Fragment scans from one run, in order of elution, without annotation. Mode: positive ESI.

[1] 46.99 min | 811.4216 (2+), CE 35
(666.086, 121)
(679.778, 279)
(680.529, 252)
(722.368, 71)
(723.075, 85)
(736.563, 999)
(737.475, 200)
(787.874, 98)
(788.611, 117)
(793.142, 70)
(801.782, 61)
(1065.443, 69)
(1164.532, 184)
(1165.500, 91)

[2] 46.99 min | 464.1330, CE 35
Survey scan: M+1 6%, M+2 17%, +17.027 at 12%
(191.990, 40)
(193.000, 327)
(194.090, 364)
(195.091, 999)
(196.132, 138)
(207.094, 128)
(209.059, 906)
(210.077, 73)
(211.077, 205)
(213.132, 56)
(226.857, 124)
(234.890, 39)
(445.437, 243)
(446.482, 38)

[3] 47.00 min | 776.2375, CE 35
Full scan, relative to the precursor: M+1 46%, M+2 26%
(267.194, 156)
(281.111, 999)
(341.122, 310)
(355.001, 304)
(370.984, 617)
(429.070, 606)
(444.934, 473)
(502.436, 294)
(503.063, 750)
(518.799, 147)
(645.674, 151)
(740.124, 894)
(740.866, 701)
(758.773, 137)

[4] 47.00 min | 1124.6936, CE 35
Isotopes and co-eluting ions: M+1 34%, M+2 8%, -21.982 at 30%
(864.472, 22)
(994.669, 42)
(995.567, 62)
(1038.688, 40)
(1065.717, 463)
(1066.646, 999)
(1067.622, 71)
(1096.663, 45)
(1105.662, 76)
(1106.656, 261)
(1107.716, 21)

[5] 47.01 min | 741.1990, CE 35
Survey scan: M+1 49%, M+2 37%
(337.124, 230)
(527.000, 282)
(576.983, 459)
(578.273, 246)
(593.163, 256)
(627.465, 415)
(695.478, 279)
(697.435, 292)
(704.855, 548)
(708.592, 232)
(722.327, 797)
(723.380, 999)
(724.848, 908)
(725.776, 382)

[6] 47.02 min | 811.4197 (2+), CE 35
(665.805, 72)
(666.543, 78)
(680.094, 465)
(680.993, 99)
(723.072, 100)
(736.583, 999)
(737.509, 197)
(787.809, 100)
(788.544, 122)
(793.292, 79)
(1065.480, 69)
(1164.556, 160)
(1165.575, 95)
(1221.565, 67)

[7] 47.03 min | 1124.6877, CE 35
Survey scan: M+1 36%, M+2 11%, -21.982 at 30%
(864.536, 22)
(994.585, 35)
(995.613, 73)
(1038.641, 49)
(1062.705, 20)
(1065.843, 525)
(1066.667, 999)
(1067.622, 88)
(1096.708, 37)
(1105.752, 111)
(1106.706, 285)
(1107.777, 24)

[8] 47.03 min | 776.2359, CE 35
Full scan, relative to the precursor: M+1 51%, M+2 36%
(267.162, 183)
(281.118, 624)
(296.974, 105)
(324.923, 160)
(340.991, 221)
(355.000, 238)
(371.155, 327)
(428.991, 518)
(444.921, 356)
(502.782, 573)
(518.877, 183)
(702.120, 137)
(739.790, 126)
(740.622, 999)

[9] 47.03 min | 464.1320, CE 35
(191.150, 61)
(193.072, 405)
(193.987, 318)
(194.998, 999)
(196.017, 45)
(197.198, 52)
(207.091, 123)
(208.063, 281)
(209.129, 991)
(210.173, 151)
(211.137, 202)
(227.019, 60)
(445.314, 133)
(446.050, 62)

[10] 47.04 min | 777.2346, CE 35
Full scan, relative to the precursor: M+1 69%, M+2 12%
(281.074, 798)
(282.104, 656)
(340.931, 294)
(342.038, 290)
(355.120, 389)
(370.998, 346)
(429.083, 436)
(445.912, 311)
(502.954, 353)
(503.827, 490)
(623.371, 342)
(702.301, 415)
(740.945, 964)
(741.687, 999)

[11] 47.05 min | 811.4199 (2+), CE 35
(666.552, 87)
(680.088, 491)
(680.992, 108)
(722.613, 117)
(736.617, 999)
(737.544, 149)
(788.107, 201)
(789.050, 87)
(793.646, 71)
(801.729, 66)
(1164.563, 176)
(1165.568, 98)
(1221.587, 60)
(1222.585, 67)

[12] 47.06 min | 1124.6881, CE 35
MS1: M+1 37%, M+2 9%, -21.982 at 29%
(863.391, 21)
(864.500, 21)
(994.658, 30)
(995.595, 66)
(1038.631, 35)
(1065.648, 398)
(1066.612, 999)
(1067.571, 91)
(1096.731, 33)
(1105.571, 78)
(1106.636, 265)

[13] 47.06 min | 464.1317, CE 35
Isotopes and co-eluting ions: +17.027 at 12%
(193.180, 396)
(194.036, 334)
(195.018, 999)
(207.057, 123)
(207.998, 247)
(209.030, 903)
(210.081, 101)
(210.959, 109)
(226.992, 112)
(235.942, 42)
(436.447, 44)
(445.345, 184)
(446.420, 76)
(454.338, 63)

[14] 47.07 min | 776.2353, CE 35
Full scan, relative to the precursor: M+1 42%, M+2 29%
(266.990, 172)
(281.129, 946)
(297.083, 157)
(341.069, 314)
(354.976, 349)
(370.884, 616)
(429.044, 429)
(444.979, 351)
(502.846, 641)
(518.716, 130)
(702.064, 202)
(739.955, 348)
(740.593, 999)
(758.733, 155)

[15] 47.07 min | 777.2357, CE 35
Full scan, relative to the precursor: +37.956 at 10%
(267.151, 193)
(281.092, 519)
(282.107, 340)
(341.079, 184)
(342.087, 219)
(355.025, 261)
(429.252, 334)
(430.120, 175)
(445.865, 269)
(502.711, 205)
(503.809, 401)
(702.380, 287)
(741.051, 999)
(741.774, 497)

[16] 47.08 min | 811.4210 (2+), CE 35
(666.067, 128)
(679.773, 306)
(680.523, 313)
(722.695, 154)
(736.600, 999)
(737.527, 202)
(788.120, 183)
(793.237, 79)
(994.508, 56)
(1065.450, 59)
(1066.506, 63)
(1164.571, 164)
(1165.584, 102)
(1221.550, 63)

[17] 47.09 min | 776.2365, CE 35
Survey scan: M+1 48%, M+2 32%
(267.121, 92)
(280.997, 661)
(297.013, 95)
(325.053, 144)
(341.111, 180)
(355.148, 344)
(371.094, 432)
(429.065, 398)
(444.928, 290)
(502.914, 455)
(518.867, 168)
(701.899, 119)
(739.452, 117)
(740.445, 999)

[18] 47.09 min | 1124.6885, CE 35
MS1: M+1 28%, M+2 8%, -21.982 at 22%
(864.560, 22)
(994.578, 43)
(995.595, 77)
(1038.620, 41)
(1062.697, 20)
(1065.635, 519)
(1066.624, 999)
(1067.691, 53)
(1096.694, 40)
(1105.634, 121)
(1106.727, 247)

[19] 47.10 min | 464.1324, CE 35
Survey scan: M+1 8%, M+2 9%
(190.956, 42)
(191.981, 72)
(192.926, 284)
(194.028, 312)
(195.047, 999)
(196.125, 39)
(207.122, 97)
(208.064, 201)
(209.051, 866)
(210.191, 77)
(211.052, 144)
(226.268, 60)
(227.018, 63)
(445.384, 193)

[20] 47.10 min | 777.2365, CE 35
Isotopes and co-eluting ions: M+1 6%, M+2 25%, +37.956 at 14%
(267.104, 296)
(281.133, 693)
(282.214, 503)
(341.127, 259)
(342.073, 237)
(371.968, 256)
(429.117, 396)
(430.004, 227)
(445.183, 238)
(446.024, 237)
(503.087, 324)
(503.930, 753)
(740.458, 331)
(741.620, 999)

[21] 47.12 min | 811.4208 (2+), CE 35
(666.098, 220)
(680.123, 791)
(681.090, 132)
(722.425, 140)
(723.094, 139)
(736.345, 913)
(737.008, 999)
(788.078, 259)
(793.191, 127)
(801.672, 109)
(1065.469, 129)
(1164.505, 269)
(1165.498, 166)
(1221.554, 90)

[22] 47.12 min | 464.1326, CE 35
(192.153, 68)
(193.009, 367)
(194.150, 406)
(195.032, 999)
(207.184, 151)
(208.090, 398)
(209.042, 871)
(210.011, 97)
(210.981, 163)
(225.910, 54)
(227.089, 67)
(235.863, 56)
(445.349, 168)
(446.287, 99)

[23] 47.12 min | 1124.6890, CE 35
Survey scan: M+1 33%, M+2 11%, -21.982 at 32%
(994.708, 59)
(995.650, 71)
(1037.661, 21)
(1038.648, 38)
(1065.648, 594)
(1066.658, 999)
(1067.704, 81)
(1096.712, 30)
(1105.663, 133)
(1106.699, 199)

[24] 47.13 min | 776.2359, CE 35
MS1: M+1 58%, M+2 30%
(267.023, 245)
(281.137, 999)
(297.038, 161)
(341.074, 330)
(354.931, 364)
(370.909, 553)
(415.056, 118)
(429.022, 787)
(445.143, 299)
(502.927, 825)
(518.861, 297)
(702.242, 172)
(740.133, 785)
(740.832, 884)

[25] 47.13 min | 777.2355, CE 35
(281.045, 999)
(282.198, 685)
(341.148, 349)
(342.131, 274)
(355.123, 353)
(370.823, 424)
(372.067, 404)
(429.054, 535)
(430.041, 479)
(446.041, 286)
(502.791, 649)
(503.820, 866)
(741.005, 797)
(741.694, 970)

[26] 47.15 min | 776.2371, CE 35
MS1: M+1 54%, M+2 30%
(249.092, 101)
(267.052, 147)
(281.062, 999)
(296.986, 148)
(341.109, 257)
(355.146, 329)
(371.139, 533)
(414.949, 106)
(429.090, 664)
(444.901, 424)
(502.950, 910)
(740.114, 502)
(740.732, 920)
(757.413, 140)

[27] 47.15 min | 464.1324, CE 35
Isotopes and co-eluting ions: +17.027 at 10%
(192.088, 41)
(193.009, 253)
(194.057, 295)
(195.042, 999)
(196.128, 36)
(207.112, 109)
(208.047, 216)
(209.067, 837)
(210.201, 131)
(211.074, 111)
(227.024, 124)
(445.344, 125)
(446.412, 67)
(454.899, 45)

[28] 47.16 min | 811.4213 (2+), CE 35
(666.082, 207)
(679.908, 609)
(680.520, 410)
(722.625, 229)
(736.347, 974)
(737.009, 999)
(788.071, 330)
(789.041, 87)
(801.729, 151)
(1065.531, 144)
(1164.467, 301)
(1165.512, 152)
(1221.556, 131)
(1222.612, 86)

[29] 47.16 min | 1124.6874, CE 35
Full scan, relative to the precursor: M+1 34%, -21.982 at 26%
(994.536, 44)
(995.641, 61)
(1037.638, 22)
(1038.699, 34)
(1065.670, 515)
(1066.653, 999)
(1067.619, 57)
(1095.662, 26)
(1096.731, 28)
(1105.644, 114)
(1106.656, 250)

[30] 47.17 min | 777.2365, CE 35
(281.090, 444)
(282.141, 364)
(341.173, 229)
(370.994, 201)
(428.927, 252)
(430.071, 364)
(444.729, 256)
(445.862, 271)
(502.870, 242)
(503.968, 422)
(519.300, 323)
(740.869, 316)
(741.657, 999)
(758.441, 201)

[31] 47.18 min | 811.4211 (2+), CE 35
(665.868, 145)
(666.492, 141)
(679.851, 556)
(680.553, 430)
(722.610, 184)
(736.300, 984)
(737.003, 999)
(788.091, 309)
(793.670, 130)
(801.629, 94)
(1065.527, 123)
(1164.559, 275)
(1165.584, 160)
(1221.543, 110)

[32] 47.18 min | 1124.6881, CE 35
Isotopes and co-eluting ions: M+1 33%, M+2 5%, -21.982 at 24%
(864.591, 25)
(994.626, 26)
(995.629, 65)
(1038.648, 33)
(1065.761, 416)
(1066.653, 999)
(1067.671, 54)
(1096.686, 30)
(1105.839, 82)
(1106.708, 232)

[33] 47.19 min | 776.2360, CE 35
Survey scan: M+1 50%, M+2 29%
(249.088, 118)
(267.092, 208)
(281.140, 999)
(341.116, 228)
(355.161, 334)
(370.994, 422)
(428.994, 556)
(445.013, 313)
(502.348, 116)
(502.963, 873)
(518.689, 132)
(701.828, 116)
(739.953, 491)
(740.658, 696)

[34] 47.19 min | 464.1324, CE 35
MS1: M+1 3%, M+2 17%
(192.064, 42)
(193.035, 366)
(194.051, 362)
(195.000, 999)
(196.082, 87)
(207.081, 123)
(208.153, 262)
(209.051, 885)
(210.091, 186)
(211.030, 147)
(213.038, 51)
(227.013, 105)
(445.401, 177)
(446.385, 102)

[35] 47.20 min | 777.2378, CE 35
(281.060, 441)
(282.084, 431)
(355.154, 140)
(356.171, 144)
(371.004, 224)
(371.960, 181)
(428.974, 194)
(430.097, 354)
(444.922, 173)
(502.934, 375)
(504.020, 322)
(702.141, 130)
(740.419, 353)
(741.633, 999)

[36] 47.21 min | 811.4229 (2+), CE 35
(666.593, 61)
(680.086, 487)
(681.026, 113)
(722.704, 111)
(736.622, 999)
(737.505, 212)
(787.877, 100)
(788.606, 119)
(793.228, 58)
(801.672, 71)
(1065.475, 83)
(1164.549, 175)
(1165.585, 106)
(1221.559, 63)

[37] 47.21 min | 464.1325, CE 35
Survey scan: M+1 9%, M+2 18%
(192.098, 50)
(193.063, 472)
(194.070, 320)
(195.058, 999)
(196.010, 75)
(207.114, 178)
(208.098, 180)
(209.008, 871)
(210.126, 78)
(210.981, 148)
(213.015, 47)
(226.883, 133)
(445.400, 168)
(454.469, 62)

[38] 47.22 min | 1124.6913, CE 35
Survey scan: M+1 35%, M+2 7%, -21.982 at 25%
(994.580, 32)
(995.653, 73)
(1038.665, 38)
(1065.665, 328)
(1066.648, 999)
(1067.693, 83)
(1096.612, 36)
(1105.778, 81)
(1106.708, 229)

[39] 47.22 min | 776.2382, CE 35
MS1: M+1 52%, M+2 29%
(267.023, 148)
(281.122, 833)
(296.930, 133)
(325.132, 100)
(341.002, 302)
(355.145, 391)
(370.929, 478)
(429.017, 510)
(444.986, 324)
(502.834, 917)
(518.718, 126)
(645.241, 114)
(701.974, 111)
(740.400, 999)

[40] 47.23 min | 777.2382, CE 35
(281.175, 979)
(282.130, 542)
(340.975, 264)
(355.158, 420)
(370.982, 447)
(429.123, 581)
(430.022, 449)
(446.106, 391)
(503.000, 430)
(503.888, 914)
(519.332, 296)
(741.049, 813)
(741.768, 999)
(758.384, 312)

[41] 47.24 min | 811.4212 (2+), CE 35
(666.079, 127)
(679.816, 258)
(680.496, 303)
(722.471, 93)
(723.113, 77)
(736.565, 999)
(737.485, 211)
(787.820, 93)
(788.568, 141)
(793.603, 85)
(801.685, 59)
(1065.473, 82)
(1164.551, 142)
(1165.602, 103)

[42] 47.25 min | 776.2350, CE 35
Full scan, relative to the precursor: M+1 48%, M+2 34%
(249.162, 162)
(267.000, 199)
(281.123, 966)
(324.989, 96)
(341.107, 176)
(355.021, 447)
(370.952, 436)
(429.065, 758)
(444.970, 443)
(502.998, 715)
(518.860, 202)
(701.905, 113)
(740.012, 340)
(740.619, 999)

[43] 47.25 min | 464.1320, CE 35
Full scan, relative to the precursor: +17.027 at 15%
(193.006, 277)
(194.024, 350)
(195.092, 999)
(196.141, 110)
(207.241, 118)
(208.087, 266)
(209.011, 900)
(210.012, 118)
(210.998, 133)
(213.005, 57)
(226.283, 56)
(227.040, 133)
(445.462, 169)
(446.546, 82)

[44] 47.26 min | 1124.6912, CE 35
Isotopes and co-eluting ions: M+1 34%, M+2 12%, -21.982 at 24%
(864.564, 22)
(994.589, 46)
(995.623, 74)
(1037.681, 21)
(1038.594, 34)
(1065.621, 542)
(1066.619, 999)
(1067.682, 76)
(1095.529, 24)
(1096.611, 37)
(1105.588, 104)
(1106.624, 264)

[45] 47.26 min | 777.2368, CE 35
(266.912, 284)
(281.076, 866)
(282.103, 495)
(296.934, 181)
(341.207, 215)
(371.118, 230)
(428.935, 308)
(429.945, 343)
(444.977, 266)
(446.023, 239)
(503.105, 336)
(503.990, 351)
(741.179, 999)
(741.882, 295)

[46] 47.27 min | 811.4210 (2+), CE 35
(665.841, 87)
(666.639, 71)
(680.115, 488)
(681.082, 89)
(722.648, 161)
(736.595, 999)
(737.504, 204)
(788.103, 192)
(793.299, 78)
(801.793, 69)
(1065.541, 71)
(1164.532, 159)
(1165.540, 96)
(1221.601, 55)

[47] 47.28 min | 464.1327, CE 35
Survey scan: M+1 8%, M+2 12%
(179.012, 76)
(192.129, 62)
(193.098, 282)
(194.070, 479)
(195.106, 999)
(196.168, 74)
(207.089, 187)
(208.049, 353)
(209.065, 848)
(210.212, 155)
(211.026, 220)
(226.973, 78)
(445.409, 174)
(446.304, 75)

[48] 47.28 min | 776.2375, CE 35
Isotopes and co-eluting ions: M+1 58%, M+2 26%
(265.241, 137)
(267.094, 196)
(281.134, 929)
(296.944, 98)
(341.099, 280)
(355.175, 322)
(370.999, 366)
(429.054, 340)
(444.930, 312)
(502.968, 889)
(702.558, 157)
(739.808, 165)
(740.614, 999)
(758.319, 181)

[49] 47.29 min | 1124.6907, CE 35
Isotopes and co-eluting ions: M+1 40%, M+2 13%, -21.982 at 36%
(864.470, 22)
(994.533, 61)
(995.617, 68)
(1037.690, 25)
(1038.634, 40)
(1065.621, 646)
(1066.636, 999)
(1067.648, 65)
(1096.577, 38)
(1105.615, 149)
(1106.622, 260)

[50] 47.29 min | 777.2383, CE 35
(281.140, 315)
(282.156, 240)
(342.060, 150)
(356.126, 145)
(370.912, 184)
(372.057, 178)
(428.914, 182)
(430.073, 152)
(445.138, 190)
(502.743, 109)
(503.902, 566)
(702.367, 236)
(741.409, 999)
(759.458, 194)

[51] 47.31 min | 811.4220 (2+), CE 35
(666.069, 165)
(679.816, 356)
(680.539, 445)
(722.681, 201)
(736.316, 771)
(737.033, 999)
(787.826, 152)
(788.589, 164)
(793.196, 117)
(801.713, 96)
(1065.526, 111)
(1164.602, 248)
(1165.618, 138)
(1221.532, 81)

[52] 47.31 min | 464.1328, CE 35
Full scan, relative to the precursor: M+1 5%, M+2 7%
(193.163, 309)
(194.072, 378)
(195.044, 999)
(196.005, 62)
(207.109, 151)
(208.190, 351)
(208.983, 789)
(210.054, 159)
(211.086, 183)
(213.020, 42)
(226.203, 44)
(227.043, 53)
(445.475, 162)
(446.317, 53)

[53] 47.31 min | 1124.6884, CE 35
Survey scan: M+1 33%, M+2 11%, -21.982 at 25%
(994.659, 59)
(995.678, 64)
(1037.619, 22)
(1038.619, 39)
(1065.630, 538)
(1066.615, 999)
(1067.601, 65)
(1096.675, 32)
(1105.678, 111)
(1106.666, 241)

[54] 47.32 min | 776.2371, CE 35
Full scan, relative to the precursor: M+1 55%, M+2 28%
(267.006, 95)
(281.057, 796)
(297.055, 132)
(324.903, 134)
(340.984, 300)
(355.087, 303)
(370.895, 543)
(428.979, 561)
(444.985, 395)
(502.883, 623)
(518.831, 123)
(701.960, 143)
(739.648, 159)
(740.552, 999)

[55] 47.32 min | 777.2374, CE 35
(280.963, 573)
(282.075, 310)
(356.123, 192)
(370.932, 174)
(372.040, 178)
(428.883, 150)
(429.835, 357)
(444.803, 184)
(445.976, 238)
(502.850, 347)
(503.803, 564)
(519.557, 147)
(740.776, 413)
(741.552, 999)

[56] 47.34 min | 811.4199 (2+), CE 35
(666.574, 82)
(680.075, 551)
(680.916, 103)
(723.082, 89)
(736.571, 999)
(737.505, 193)
(787.862, 101)
(788.590, 108)
(793.364, 79)
(801.786, 74)
(1065.545, 84)
(1164.517, 178)
(1165.580, 111)
(1221.571, 85)

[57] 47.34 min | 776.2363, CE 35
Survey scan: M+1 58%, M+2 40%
(248.998, 223)
(267.150, 174)
(281.167, 891)
(297.042, 196)
(325.067, 134)
(340.986, 150)
(355.122, 543)
(371.008, 605)
(429.072, 634)
(444.929, 409)
(502.813, 739)
(702.018, 140)
(740.091, 292)
(740.740, 999)

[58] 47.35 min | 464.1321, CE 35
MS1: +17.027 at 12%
(193.045, 301)
(194.068, 345)
(195.017, 977)
(196.062, 87)
(207.089, 101)
(208.182, 315)
(209.083, 999)
(210.074, 132)
(211.101, 184)
(213.111, 50)
(225.962, 44)
(227.059, 101)
(445.396, 168)
(454.319, 40)

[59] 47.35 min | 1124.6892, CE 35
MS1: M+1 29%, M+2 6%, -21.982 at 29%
(863.455, 20)
(994.634, 45)
(995.610, 77)
(1038.695, 35)
(1065.632, 568)
(1066.645, 999)
(1067.653, 75)
(1095.618, 30)
(1096.669, 38)
(1105.578, 117)
(1106.605, 278)
(1107.640, 23)

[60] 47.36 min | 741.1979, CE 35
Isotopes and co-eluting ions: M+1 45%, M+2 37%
(264.831, 214)
(281.063, 393)
(429.027, 398)
(503.247, 253)
(593.162, 321)
(627.389, 334)
(695.292, 202)
(705.493, 217)
(709.496, 249)
(719.350, 212)
(722.699, 726)
(723.452, 999)
(724.634, 595)
(726.061, 224)

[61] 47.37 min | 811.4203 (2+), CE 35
(666.033, 117)
(680.060, 474)
(680.964, 82)
(722.667, 137)
(736.569, 999)
(737.492, 213)
(788.085, 188)
(789.031, 57)
(793.287, 80)
(1065.589, 75)
(1066.502, 56)
(1164.555, 165)
(1165.580, 101)
(1221.553, 75)

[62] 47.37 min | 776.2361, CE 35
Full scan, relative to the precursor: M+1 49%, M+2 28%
(265.044, 102)
(266.911, 209)
(281.133, 739)
(296.989, 94)
(325.074, 77)
(341.100, 301)
(355.160, 220)
(371.002, 426)
(428.950, 466)
(444.941, 272)
(502.870, 783)
(518.902, 185)
(739.574, 138)
(740.578, 999)

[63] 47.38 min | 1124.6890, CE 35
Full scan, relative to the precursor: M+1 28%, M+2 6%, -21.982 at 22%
(863.503, 25)
(864.582, 26)
(994.666, 51)
(995.579, 81)
(1037.616, 22)
(1038.652, 34)
(1065.638, 722)
(1066.585, 999)
(1067.671, 55)
(1095.675, 24)
(1096.628, 40)
(1105.637, 158)
(1106.641, 272)

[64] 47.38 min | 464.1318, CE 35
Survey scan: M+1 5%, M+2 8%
(191.013, 46)
(192.138, 61)
(193.020, 261)
(194.013, 305)
(194.999, 999)
(207.005, 113)
(208.014, 223)
(209.025, 867)
(210.140, 80)
(211.101, 190)
(224.928, 40)
(226.979, 105)
(445.441, 138)
(446.339, 62)

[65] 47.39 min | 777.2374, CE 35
(281.078, 568)
(282.132, 309)
(296.944, 169)
(340.954, 244)
(355.135, 187)
(371.098, 209)
(372.088, 180)
(428.908, 285)
(430.040, 253)
(445.860, 170)
(502.686, 338)
(503.802, 723)
(740.437, 504)
(741.541, 999)

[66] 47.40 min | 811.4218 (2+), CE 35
(666.542, 73)
(680.107, 465)
(681.018, 94)
(722.700, 98)
(727.761, 61)
(736.578, 999)
(737.577, 196)
(788.127, 191)
(789.011, 63)
(793.165, 71)
(1065.468, 64)
(1164.529, 186)
(1165.517, 106)
(1221.632, 87)

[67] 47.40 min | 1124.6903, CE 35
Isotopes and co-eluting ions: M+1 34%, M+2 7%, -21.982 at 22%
(994.514, 33)
(995.611, 67)
(1038.720, 44)
(1062.715, 21)
(1065.633, 322)
(1066.612, 999)
(1067.725, 64)
(1096.653, 32)
(1105.676, 58)
(1106.662, 249)
(1107.587, 21)

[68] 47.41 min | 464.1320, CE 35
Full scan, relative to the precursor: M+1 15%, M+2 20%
(192.151, 58)
(193.068, 409)
(194.044, 322)
(195.058, 999)
(195.935, 52)
(207.154, 141)
(208.069, 292)
(209.014, 824)
(210.134, 115)
(211.031, 161)
(225.959, 50)
(445.224, 122)
(446.052, 55)
(446.771, 58)

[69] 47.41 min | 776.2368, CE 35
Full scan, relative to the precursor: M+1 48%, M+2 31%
(265.127, 122)
(267.056, 226)
(281.076, 979)
(297.044, 193)
(325.159, 132)
(340.982, 390)
(355.205, 451)
(371.002, 577)
(429.009, 619)
(445.036, 373)
(502.832, 892)
(518.920, 128)
(739.887, 483)
(740.710, 999)

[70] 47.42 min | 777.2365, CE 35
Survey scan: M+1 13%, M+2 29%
(281.138, 999)
(282.209, 515)
(341.119, 268)
(355.148, 350)
(370.972, 272)
(429.078, 360)
(430.157, 557)
(444.922, 264)
(445.902, 384)
(502.823, 576)
(504.010, 750)
(740.023, 252)
(740.863, 606)
(741.574, 992)

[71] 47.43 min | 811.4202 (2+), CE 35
(666.146, 125)
(680.127, 481)
(680.990, 110)
(722.702, 120)
(736.615, 999)
(737.618, 152)
(788.124, 155)
(793.170, 54)
(801.757, 66)
(1065.545, 83)
(1164.537, 138)
(1165.549, 83)
(1221.614, 50)
(1222.672, 46)

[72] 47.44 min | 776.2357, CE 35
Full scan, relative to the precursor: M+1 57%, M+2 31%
(267.049, 197)
(281.022, 831)
(297.101, 177)
(341.034, 275)
(355.162, 347)
(370.887, 487)
(428.932, 714)
(444.978, 516)
(502.894, 891)
(518.908, 194)
(702.274, 187)
(739.980, 348)
(740.660, 999)
(757.765, 130)

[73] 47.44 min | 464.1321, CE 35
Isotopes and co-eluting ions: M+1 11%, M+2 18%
(179.104, 32)
(192.994, 330)
(194.074, 263)
(195.060, 999)
(196.093, 48)
(207.100, 148)
(208.068, 179)
(209.014, 716)
(210.012, 111)
(211.034, 127)
(213.075, 33)
(227.091, 73)
(445.428, 117)
(446.527, 80)

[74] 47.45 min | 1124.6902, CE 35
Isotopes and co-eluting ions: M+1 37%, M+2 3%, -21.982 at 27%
(994.711, 24)
(995.651, 66)
(1038.650, 50)
(1065.751, 386)
(1066.651, 999)
(1067.597, 76)
(1096.723, 36)
(1105.785, 68)
(1106.684, 255)
(1107.741, 20)

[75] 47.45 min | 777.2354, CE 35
(281.095, 525)
(282.119, 311)
(341.048, 174)
(355.010, 147)
(371.072, 156)
(372.058, 151)
(429.057, 188)
(430.074, 197)
(444.885, 222)
(446.004, 180)
(502.843, 386)
(503.839, 519)
(740.433, 613)
(741.552, 999)

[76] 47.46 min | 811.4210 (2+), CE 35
(666.103, 113)
(679.865, 279)
(680.528, 258)
(722.672, 104)
(736.623, 999)
(737.523, 137)
(788.109, 177)
(793.251, 52)
(801.727, 70)
(1065.505, 58)
(1164.566, 139)
(1165.539, 93)
(1221.570, 63)
(1222.591, 45)

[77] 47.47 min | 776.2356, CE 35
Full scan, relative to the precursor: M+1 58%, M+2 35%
(265.184, 111)
(267.150, 163)
(281.132, 860)
(297.000, 112)
(341.173, 328)
(355.139, 374)
(370.933, 407)
(428.934, 565)
(444.974, 309)
(502.787, 783)
(518.813, 210)
(701.951, 144)
(739.779, 131)
(740.643, 999)

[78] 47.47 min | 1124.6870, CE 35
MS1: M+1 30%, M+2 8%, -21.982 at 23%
(994.656, 41)
(995.601, 67)
(1038.656, 40)
(1062.746, 21)
(1065.623, 449)
(1066.623, 999)
(1067.621, 77)
(1096.611, 33)
(1105.644, 93)
(1106.671, 245)

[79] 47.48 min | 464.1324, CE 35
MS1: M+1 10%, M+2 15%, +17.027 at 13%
(192.058, 80)
(193.025, 325)
(194.078, 284)
(195.140, 999)
(207.155, 106)
(208.083, 276)
(209.050, 886)
(210.040, 80)
(211.005, 101)
(227.005, 121)
(417.295, 46)
(445.400, 144)
(446.315, 62)
(455.064, 49)

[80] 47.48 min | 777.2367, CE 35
(267.055, 160)
(281.140, 583)
(282.231, 319)
(296.918, 135)
(355.068, 186)
(356.198, 174)
(370.999, 337)
(428.936, 335)
(430.079, 159)
(445.951, 239)
(502.857, 207)
(503.895, 421)
(740.629, 275)
(741.630, 999)

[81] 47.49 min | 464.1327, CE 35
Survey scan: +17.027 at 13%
(191.931, 52)
(192.964, 266)
(194.058, 372)
(195.055, 999)
(196.033, 85)
(207.160, 121)
(208.123, 232)
(209.119, 843)
(210.043, 130)
(211.138, 151)
(212.881, 40)
(227.142, 113)
(445.337, 198)
(446.259, 44)

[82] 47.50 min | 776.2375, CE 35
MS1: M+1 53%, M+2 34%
(265.064, 139)
(267.090, 214)
(281.138, 999)
(296.885, 147)
(341.122, 327)
(355.136, 325)
(370.970, 514)
(428.967, 473)
(445.043, 509)
(502.945, 825)
(519.007, 162)
(702.036, 118)
(739.997, 382)
(740.668, 964)

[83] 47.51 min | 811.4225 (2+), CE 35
(665.979, 166)
(680.127, 811)
(681.090, 107)
(722.675, 238)
(736.319, 937)
(737.000, 999)
(788.112, 282)
(793.163, 114)
(801.687, 101)
(1065.458, 115)
(1164.555, 277)
(1165.509, 166)
(1221.572, 105)
(1222.642, 90)

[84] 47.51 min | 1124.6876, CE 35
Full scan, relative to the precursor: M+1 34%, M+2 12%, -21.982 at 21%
(863.413, 23)
(994.631, 38)
(995.603, 68)
(1037.762, 21)
(1038.737, 35)
(1062.639, 25)
(1065.659, 555)
(1066.655, 999)
(1067.562, 68)
(1096.688, 34)
(1105.678, 131)
(1106.717, 232)

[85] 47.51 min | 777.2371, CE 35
(281.057, 706)
(282.123, 238)
(340.992, 204)
(355.103, 290)
(370.902, 291)
(372.003, 214)
(428.963, 258)
(430.067, 329)
(444.915, 358)
(502.836, 456)
(503.971, 537)
(740.240, 372)
(741.311, 999)
(758.702, 209)

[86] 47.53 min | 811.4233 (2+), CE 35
(666.025, 176)
(679.875, 388)
(680.646, 470)
(722.620, 192)
(727.733, 72)
(736.309, 823)
(737.015, 999)
(788.063, 283)
(789.120, 71)
(793.609, 142)
(801.781, 89)
(1065.461, 112)
(1164.497, 237)
(1165.502, 163)

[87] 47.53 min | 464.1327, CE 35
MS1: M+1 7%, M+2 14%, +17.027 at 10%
(191.155, 52)
(192.063, 47)
(193.068, 327)
(194.046, 285)
(194.982, 999)
(196.181, 49)
(207.090, 116)
(208.098, 225)
(209.068, 783)
(210.083, 85)
(211.035, 134)
(212.000, 49)
(226.974, 109)
(445.395, 130)

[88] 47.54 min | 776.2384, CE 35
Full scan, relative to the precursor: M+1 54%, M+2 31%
(248.944, 130)
(265.148, 128)
(267.154, 193)
(281.119, 945)
(296.946, 136)
(341.070, 289)
(355.174, 270)
(370.956, 435)
(429.115, 615)
(444.945, 390)
(502.824, 832)
(518.756, 113)
(739.905, 328)
(740.627, 999)

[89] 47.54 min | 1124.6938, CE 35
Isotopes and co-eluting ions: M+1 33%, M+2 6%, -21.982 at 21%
(864.587, 25)
(994.551, 41)
(995.598, 81)
(1038.673, 34)
(1065.622, 423)
(1066.605, 999)
(1067.716, 86)
(1096.628, 34)
(1105.665, 95)
(1106.691, 250)

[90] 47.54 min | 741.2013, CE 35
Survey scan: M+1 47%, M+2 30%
(281.122, 206)
(488.126, 150)
(518.841, 132)
(593.293, 200)
(598.273, 162)
(627.524, 134)
(660.607, 149)
(690.729, 119)
(695.589, 151)
(700.799, 128)
(722.444, 999)
(723.478, 691)
(725.060, 159)
(726.031, 181)

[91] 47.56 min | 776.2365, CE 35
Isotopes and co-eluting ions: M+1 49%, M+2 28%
(248.958, 120)
(267.109, 287)
(281.109, 999)
(296.983, 107)
(325.025, 101)
(341.195, 338)
(355.091, 434)
(371.049, 482)
(428.979, 391)
(444.898, 328)
(503.009, 794)
(518.918, 157)
(739.909, 494)
(740.577, 919)

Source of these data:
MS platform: LTQ-FT (Thermo Fisher Scientific)
This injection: a blank or control run
Data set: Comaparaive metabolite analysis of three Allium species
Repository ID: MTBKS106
